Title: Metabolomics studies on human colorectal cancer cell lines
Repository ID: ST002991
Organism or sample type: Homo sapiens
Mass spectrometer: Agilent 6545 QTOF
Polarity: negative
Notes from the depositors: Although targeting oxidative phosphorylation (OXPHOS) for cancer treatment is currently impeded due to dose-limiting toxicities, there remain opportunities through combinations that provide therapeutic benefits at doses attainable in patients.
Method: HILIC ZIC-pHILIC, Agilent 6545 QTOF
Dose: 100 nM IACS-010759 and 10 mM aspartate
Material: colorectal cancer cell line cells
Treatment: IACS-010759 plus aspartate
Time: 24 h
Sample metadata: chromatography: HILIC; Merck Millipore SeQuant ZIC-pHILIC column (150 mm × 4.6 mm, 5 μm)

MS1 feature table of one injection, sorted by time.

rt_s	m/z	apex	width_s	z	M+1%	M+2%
1745	577.817	1.9e3	3	-	-	-
1745	339.220	6.5e3	22	-	-	-
1745	189.032	3.6e3	18	-	-	-
1745	604.042	3.3e3	16	-	-	-
1745	486.133	2.8e3	22	-	-	-
1745	254.017	2.2e3	5	-	-	-
1745	451.100	2.0e3	5	-	-	-
1745	79.969	1.9e3	17	-	-	-
1745	561.861	1.9e3	5	-	-	-
1746	208.025	8.2e3	60	-	-	-
1746	397.083	5.6e3	19	-	-	-
1746	121.030	4.3e3	37	-	-	-
1746	347.103	4.3e3	66	-	-	-
1746	301.931	2.0e3	11	-	-	-
1746	529.041	2.0e3	12	-	-	-
1747	605.017	2.6e3	27	-	-	-
1747	671.094	2.5e3	41	-	-	-
1747	630.012	2.1e3	18	-	-	-
1747	594.987	1.9e3	9	-	-	-
1748	483.881	2.0e3	14	-	-	-
1749	174.954	2.1e3	3	-	-	-
1750	544.990	2.9e3	5	-	-	-
1750	380.997	2.3e3	14	-	-	-
1751	235.007	2.5e3	34	-	-	-
1752	250.979	3.5e3	11	-	-	-
1753	247.458	5.2e3	5	-	-	-
1754	335.038	2.2e3	7	-	-	-
1755	339.221	5.4e3	7	-	-	-
1755	191.018	2.1e3	3	-	-	-
1756	527.068	4.1e3	11	-	-	-
1756	634.072	2.8e3	37	-	-	-
1756	293.197	1.8e3	7	-	-	-
1756	418.098	2.8e3	23	-	-	-
1757	268.028	2.2e3	47	-	-	-
1758	238.979	2.1e3	18	-	-	-
1758	245.918	1.9e3	7	-	-	-
1760	181.006	2.0e3	10	-	-	-
1760	267.162	2.3e3	9	-	-	-
1760	194.988	1.9e3	4	-	-	-
1761	436.109	5.6e3	4	-	-	-
